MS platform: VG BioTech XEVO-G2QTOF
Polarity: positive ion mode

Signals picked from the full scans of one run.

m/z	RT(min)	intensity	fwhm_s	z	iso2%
127.077	3.35	2.2e2	6	-	-
179.105	3.35	1.8e2	3	-	-
111.044	3.35	1.6e2	9	-	-
175.062	3.35	1.4e2	3	-	-
163.109	3.35	1.3e2	4	-	-
197.115	3.36	4.2e2	4	-	-
225.078	3.36	3.4e2	2	-	-
481.188	3.36	2.8e2	3	-	-
171.992	3.36	2.5e2	7	-	-
139.037	3.36	2.3e2	3	-	-
171.140	3.36	1.9e2	5	-	-
382.187	3.36	1.8e2	2	-	-
415.137	3.36	1.4e2	4	-	-
183.101	3.36	1.3e2	6	-	-
949.250	3.36	3.8e2	4	1	-
307.092	3.36	3.4e2	6	-	-
182.984	3.36	2.7e2	9	-	-
127.074	3.36	2.7e2	4	-	-
194.058	3.36	1.9e2	4	-	-
359.176	3.36	1.4e2	3	-	-
393.083	3.36	1.4e2	3	-	-
393.071	3.37	2.1e2	2	-	-
171.100	3.37	1.8e2	4	-	-
949.290	3.37	1.5e2	3	-	-
186.957	3.37	3.0e2	3	-	-
709.190	3.37	2.9e2	7	-	-
758.209	3.37	2.8e2	3	-	-
133.102	3.37	2.8e2	6	-	-
181.122	3.37	2.1e2	3	-	-
127.110	3.37	1.7e2	3	-	-
624.283	3.38	4.5e2	4	-	-
389.153	3.38	3.0e2	3	-	-
127.113	3.38	2.4e2	2	-	-
625.296	3.38	1.6e2	2	-	-
355.099	3.39	5.0e2	3	-	-
164.043	3.39	3.6e2	3	-	-
109.100	3.39	2.1e2	2	-	-
353.193	3.39	1.8e2	5	-	-
137.059	3.39	1.4e2	5	-	-
207.140	3.40	5.4e2	3	-	-
171.102	3.40	2.7e2	3	-	-
353.090	3.40	2.4e2	3	-	-
393.054	3.40	2.3e2	6	-	-
141.961	3.40	1.8e2	3	-	-
356.115	3.40	1.8e2	4	-	-
151.113	3.40	4.7e2	4	-	-
709.204	3.40	3.9e2	2	-	-
419.698	3.40	2.9e2	2	-	-
128.951	3.40	2.7e2	4	-	-
625.275	3.40	1.7e2	4	-	-
449.033	3.40	1.5e2	4	-	-
167.141	3.41	4.2e2	3	-	-
393.062	3.41	3.6e2	2	-	-
319.046	3.41	2.3e2	4	-	-
183.106	3.41	2.0e2	4	-	-
691.186	3.41	1.8e2	5	-	-
165.088	3.41	1.5e2	3	-	-
151.077	3.41	1.4e2	6	-	-
148.061	3.41	1.4e2	4	-	-
434.274	3.41	3.5e2	3	-	-
627.158	3.41	3.3e2	4	-	-
179.034	3.41	3.0e2	2	-	-
442.133	3.41	2.4e2	3	-	-
133.098	3.41	2.4e2	5	-	-
510.271	3.41	2.2e2	3	-	-
606.260	3.41	2.0e2	4	-	-
637.287	3.41	1.4e2	2	-	-
192.146	3.42	2.7e2	4	-	-
425.086	3.42	5.4e2	4	-	-
225.078	3.42	3.7e2	4	-	-
371.206	3.42	3.2e2	5	-	-
425.071	3.42	2.1e2	3	-	-
147.929	3.42	1.4e2	6	-	-
627.151	3.43	4.9e2	4	1	-
147.115	3.43	3.5e2	8	-	-
186.953	3.43	2.4e2	3	-	-
130.007	3.43	2.2e2	8	-	-
707.191	3.43	2.0e2	3	-	-
193.157	3.43	1.7e2	5	-	-
165.054	3.43	1.6e2	4	-	-
295.107	3.46	1.3e2	4	-	-
325.070	3.46	4.0e2	5	-	-
216.121	3.46	3.7e2	5	-	-
113.059	3.46	3.6e2	3	-	-
389.215	3.46	2.2e2	6	-	-
387.516	3.46	1.6e2	4	-	-
181.124	3.46	1.5e2	6	-	-
517.148	3.46	1.5e2	6	-	-
405.150	3.46	1.3e2	6	-	-
517.129	3.47	3.7e2	6	-	-
151.147	3.47	1.6e2	3	-	-
580.269	3.47	1.6e2	6	-	-
119.083	3.47	1.3e2	5	-	-
165.128	3.49	3.7e2	3	-	-
95.085	3.49	2.6e2	3	-	-
121.099	3.49	2.0e2	8	-	-
119.086	3.49	1.7e2	5	-	-
107.086	3.50	3.0e2	2	-	-
123.081	3.50	2.5e2	4	-	-
409.182	3.50	2.2e2	5	-	-
182.981	3.51	1.9e2	5	-	-
171.989	3.51	1.8e2	5	-	-
421.146	3.51	1.7e2	5	-	-
374.218	3.51	1.5e2	2	-	-
198.115	3.53	2.3e2	4	-	-
191.146	3.54	3.7e2	5	-	-
528.279	3.54	3.1e2	4	-	-
757.229	3.54	2.4e2	4	-	-
357.149	3.55	1.6e2	2	-	-
359.167	3.55	4.9e2	4	-	-
141.958	3.55	1.9e2	6	-	-
191.140	3.56	2.8e2	4	-	-
173.133	3.56	2.4e2	4	-	-
519.192	3.56	1.9e2	2	-	-
293.103	3.56	1.5e2	5	-	-
102.014	3.56	1.3e2	5	-	-
626.308	3.57	3.0e2	5	-	-
397.127	3.57	2.0e2	3	-	-
400.220	3.57	1.6e2	5	-	-
127.076	3.57	1.5e2	1	-	-
421.142	3.57	3.2e2	3	-	-
167.108	3.57	2.8e2	3	-	-
179.069	3.57	2.0e2	5	-	-
400.208	3.57	1.6e2	5	-	-
149.931	3.57	1.5e2	12	-	-
295.102	3.60	3.4e2	3	-	-
480.178	3.60	2.9e2	4	-	-
111.984	3.60	1.5e2	6	-	-
551.766	3.60	1.8e2	2	-	-
480.161	3.61	2.7e2	6	-	-
130.007	3.61	2.4e2	13	-	-
585.239	3.61	1.7e2	4	-	-
183.100	3.61	1.6e2	6	-	-
153.056	3.61	1.3e2	4	-	-
130.967	3.61	5.3e2	9	-	-
405.125	3.61	2.6e2	1	-	-
434.213	3.61	2.3e2	5	-	-
445.230	3.61	1.8e2	1	-	-
154.989	3.61	1.7e2	12	-	-
147.932	3.61	1.3e2	7	-	-
401.151	3.61	1.9e2	4	-	-
113.963	3.61	1.6e2	4	-	-
168.068	3.61	1.5e2	1	-	-
125.096	3.61	1.3e2	6	-	-
171.991	3.62	2.2e2	5	-	-
401.166	3.62	2.2e2	4	-	-
112.018	3.62	1.8e2	1	-	-
409.109	3.62	1.6e2	3	-	-
237.150	3.62	1.3e2	4	-	-
409.121	3.62	4.9e2	3	-	-
368.179	3.62	3.0e2	4	-	-
319.124	3.62	1.8e2	1	-	-
199.990	3.62	1.8e2	7	-	-
552.271	3.62	1.5e2	1	-	-
409.127	3.63	4.3e2	3	-	-
110.020	3.63	3.7e2	7	-	-
531.200	3.63	3.2e2	5	1	-
182.987	3.63	2.6e2	2	-	-
225.148	3.63	2.1e2	3	-	-
169.123	3.63	2.0e2	1	-	-
141.960	3.63	1.9e2	2	-	-
178.062	3.63	1.5e2	2	-	-
191.141	3.63	1.5e2	4	-	-
182.964	3.63	1.4e2	5	-	-
127.113	3.63	1.4e2	4	-	-
355.111	3.63	2.8e2	5	-	-
195.064	3.63	2.5e2	5	-	-
443.169	3.63	2.1e2	2	-	-
171.995	3.63	2.1e2	2	-	-
379.121	3.63	1.6e2	3	-	-
141.090	3.64	5.3e2	3	-	-
169.977	3.64	3.1e2	11	-	-
223.134	3.64	1.9e2	5	-	-
117.091	3.64	2.2e2	3	-	-
297.071	3.64	1.6e2	3	-	-
552.262	3.64	1.4e2	2	-	-
384.224	3.65	4.7e2	4	-	-
356.193	3.65	3.8e2	2	-	-
181.051	3.65	2.7e2	3	-	-
225.151	3.65	2.1e2	3	-	-
105.069	3.65	1.5e2	6	-	-
171.144	3.66	1.7e2	2	-	-
391.083	3.66	1.7e2	4	-	-
171.989	3.66	1.6e2	3	-	-
373.127	3.67	2.0e2	2	-	-
178.056	3.67	1.8e2	4	-	-
533.135	3.67	2.3e2	3	-	-
135.115	3.67	1.8e2	4	-	-
480.169	3.67	1.7e2	4	-	-
171.134	3.67	1.3e2	2	-	-
330.190	3.68	4.8e2	3	-	-
373.067	3.68	3.7e2	8	-	-
757.234	3.68	1.7e2	3	-	-
181.125	3.68	1.6e2	4	-	-
205.051	3.68	1.5e2	3	-	-
144.083	3.68	1.5e2	3	-	-
391.093	3.68	1.4e2	3	-	-
333.183	3.68	3.7e2	2	-	-
163.036	3.68	3.1e2	3	-	-
169.981	3.68	2.4e2	3	-	-
165.091	3.68	1.4e2	7	-	-
141.094	3.69	2.8e2	3	-	-
369.114	3.69	2.5e2	4	-	-
333.199	3.69	2.4e2	1	-	-
293.105	3.69	1.9e2	3	-	-
308.096	3.69	1.7e2	2	-	-
235.183	3.69	4.5e2	2	-	-
373.056	3.69	2.0e2	2	-	-
355.095	3.69	1.6e2	2	-	-
709.202	3.69	1.6e2	2	-	-
341.067	3.70	2.6e2	3	-	-
127.074	3.70	1.7e2	1	-	-
158.008	3.70	1.6e2	3	-	-
207.136	3.70	4.5e2	3	-	-
344.084	3.70	3.9e2	5	-	-
567.193	3.70	2.1e2	7	-	-
148.061	3.70	1.9e2	2	-	-
189.125	3.70	1.7e2	5	-	-
216.125	3.71	4.9e2	3	-	-
456.140	3.71	2.6e2	2	-	-
535.161	3.71	2.0e2	2	-	-
192.146	3.71	1.9e2	1	-	-
549.157	3.71	1.7e2	1	-	-
470.088	3.71	1.6e2	5	-	-
552.266	3.71	1.9e2	2	-	-
473.242	3.71	1.9e2	3	-	-
375.149	3.71	1.4e2	4	-	-
387.207	3.72	4.6e2	4	-	-
455.145	3.72	2.8e2	2	-	-
462.237	3.72	2.1e2	2	-	-
163.148	3.72	2.0e2	3	-	-
169.125	3.72	1.6e2	4	-	-
153.125	3.72	1.4e2	4	-	-
369.188	3.72	1.3e2	7	-	-
216.123	3.72	4.8e2	4	-	-
549.178	3.72	3.2e2	6	-	-
341.062	3.72	3.0e2	3	-	-
533.126	3.72	2.9e2	5	-	-
375.075	3.72	2.6e2	1	-	-
199.987	3.72	1.6e2	5	-	-
154.992	3.72	1.5e2	6	-	-
225.152	3.72	1.3e2	3	-	-
519.194	3.73	3.8e2	3	-	-
111.078	3.73	1.4e2	4	-	-
519.207	3.73	4.0e2	3	-	-
227.165	3.73	3.0e2	5	-	-
427.172	3.73	2.8e2	4	-	-
149.095	3.73	1.9e2	5	-	-
202.950	3.73	1.7e2	6	-	-
151.110	3.76	1.6e2	4	-	-
147.931	3.76	1.6e2	4	-	-
289.164	3.77	3.1e2	4	-	-
189.129	3.77	2.5e2	6	-	-
126.091	3.77	1.8e2	4	-	-
387.198	3.77	4.1e2	5	-	-
253.143	3.77	3.9e2	5	-	-
451.116	3.77	2.1e2	3	-	-
235.131	3.77	2.0e2	2	-	-
121.101	3.77	1.7e2	5	-	-
227.129	3.77	1.6e2	5	-	-
149.933	3.77	1.5e2	3	-	-
417.175	3.78	4.0e2	5	-	-
395.187	3.78	4.0e2	3	-	-
133.050	3.78	3.5e2	3	-	-
174.076	3.78	3.2e2	2	-	-
427.150	3.78	3.1e2	4	-	-
620.236	3.78	2.5e2	3	-	-
843.305	3.78	1.5e2	5	-	-
145.050	3.79	4.3e2	3	-	-
127.040	3.79	3.8e2	5	-	-
97.029	3.79	3.4e2	3	-	-
619.241	3.79	3.0e2	2	-	-
85.030	3.79	2.7e2	2	-	-
414.169	3.79	2.4e2	2	-	-
227.162	3.79	2.2e2	5	-	-
155.107	3.79	2.1e2	3	-	-
296.112	3.79	2.0e2	3	-	-
115.040	3.79	1.9e2	5	-	-
503.097	3.79	1.8e2	3	-	-
107.086	3.79	1.4e2	3	-	-
211.060	3.79	1.4e2	2	-	-
501.091	3.80	5.1e2	4	-	-
137.095	3.80	4.3e2	4	-	-
241.070	3.80	4.1e2	1	-	-
163.060	3.80	3.5e2	3	-	-
135.118	3.80	2.2e2	2	-	-
827.332	3.80	2.2e2	3	-	-
450.119	3.80	2.0e2	3	-	-
277.094	3.80	1.6e2	3	-	-
423.151	3.80	1.6e2	2	-	-
246.989	3.80	1.4e2	3	-	-
147.117	3.80	1.3e2	5	-	-
137.059	3.80	1.3e2	5	-	-
217.073	3.80	5.0e2	3	-	-
164.067	3.80	2.4e2	3	-	-
395.200	3.80	1.6e2	1	-	-
449.103	3.81	4.5e2	4	-	-
110.018	3.81	2.7e2	1	-	-
934.258	3.81	2.3e2	3	-	-
187.136	3.81	2.0e2	2	-	-
198.122	3.81	1.7e2	4	-	-
182.983	3.81	1.4e2	2	-	-
153.129	3.82	2.8e2	3	-	-
171.140	3.82	2.1e2	4	-	-
441.249	3.82	2.1e2	4	-	-
227.124	3.82	1.5e2	4	-	-
608.292	3.82	1.5e2	2	-	-
175.148	3.82	1.4e2	6	-	-
224.162	3.82	2.6e2	2	-	-
112.019	3.82	2.5e2	2	-	-
188.960	3.82	1.3e2	4	-	-
216.120	3.83	1.7e2	3	-	-
343.086	3.83	1.7e2	3	-	-
567.176	3.83	4.3e2	2	-	-
167.104	3.83	2.3e2	2	-	-
181.125	3.83	1.6e2	3	-	-
198.117	3.83	1.4e2	2	-	-
377.136	3.83	3.8e2	2	-	-
481.182	3.83	3.0e2	2	-	-
371.146	3.83	1.7e2	2	-	-
149.930	3.83	1.5e2	3	-	-
171.991	3.84	3.6e2	1	-	-
934.281	3.84	3.0e2	4	-	-
465.168	3.84	2.2e2	3	-	-
360.180	3.84	2.2e2	2	-	-
963.267	3.84	2.2e2	3	-	-
133.101	3.84	2.0e2	2	-	-
654.244	3.84	1.7e2	2	-	-
187.126	3.84	1.7e2	1	-	-
143.040	3.84	1.6e2	9	-	-
129.092	3.84	1.5e2	6	-	-
308.097	3.84	1.5e2	2	-	-
213.113	3.84	1.4e2	2	-	-
387.136	3.84	3.5e2	3	-	-
405.129	3.84	3.2e2	1	-	-
549.170	3.84	3.2e2	2	-	-
130.007	3.84	2.3e2	7	-	-
177.050	3.84	2.1e2	1	-	-
510.235	3.84	1.6e2	1	-	-
202.946	3.84	1.4e2	2	-	-
933.265	3.84	3.9e2	3	-	-
110.019	3.84	3.9e2	7	-	-
169.976	3.84	3.6e2	5	-	-
169.124	3.84	2.5e2	3	-	-
128.949	3.84	2.3e2	4	-	-
183.103	3.84	2.2e2	6	-	-
648.201	3.84	2.1e2	2	1	-
521.268	3.84	2.0e2	1	-	-
154.989	3.84	1.9e2	4	-	-
148.058	3.84	1.7e2	3	-	-
182.987	3.84	1.4e2	7	-	-
169.980	3.85	2.0e2	2	-	-
510.242	3.85	1.6e2	3	-	-
202.954	3.85	1.5e2	2	-	-
171.994	3.85	1.4e2	1	-	-
165.090	3.85	1.4e2	1	-	-
648.210	3.85	2.4e2	2	1	-
366.133	3.86	2.0e2	3	-	-
517.139	3.86	1.8e2	4	-	-
145.045	3.86	1.4e2	6	-	-
503.185	3.86	2.7e2	4	-	-
191.105	3.86	2.6e2	5	-	-
486.237	3.86	1.9e2	6	-	-
199.991	3.86	1.7e2	5	-	-
173.093	3.86	1.4e2	4	-	-
606.275	3.87	3.1e2	5	-	-
130.968	3.87	3.1e2	5	-	-
187.113	3.87	2.2e2	3	-	-
625.283	3.87	1.6e2	4	-	-
211.134	3.87	1.5e2	6	-	-
631.218	3.87	1.4e2	6	-	-
163.112	3.88	4.7e2	4	-	-
631.202	3.88	3.7e2	4	-	-
269.138	3.88	2.6e2	5	-	-
606.282	3.88	2.6e2	4	-	-
205.121	3.88	2.6e2	6	-	-
169.973	3.88	1.9e2	4	-	-
422.194	3.88	1.9e2	6	-	-
422.210	3.88	1.5e2	5	-	-
183.102	3.88	1.5e2	10	-	-
429.180	3.88	1.5e2	5	-	-
123.081	3.89	4.5e2	5	-	-
215.108	3.89	3.3e2	5	-	-
171.992	3.89	2.9e2	6	-	-
425.157	3.89	2.6e2	3	-	-
175.073	3.89	2.3e2	3	-	-
615.170	3.92	3.0e2	3	-	-
129.053	3.92	2.7e2	5	-	-
572.214	3.92	1.7e2	5	-	-
494.153	3.92	1.6e2	5	-	-
440.249	3.93	5.0e2	3	-	-
85.028	3.93	1.5e2	6	-	-
370.191	3.93	1.4e2	6	-	-
510.291	3.93	1.3e2	4	-	-
227.169	3.94	3.2e2	6	-	-
1275.235	3.94	1.9e2	6	-	-
171.148	3.94	1.4e2	5	-	-
163.134	3.95	5.2e2	2	-	-
186.961	3.95	1.6e2	3	-	-
538.217	3.95	1.3e2	6	-	-
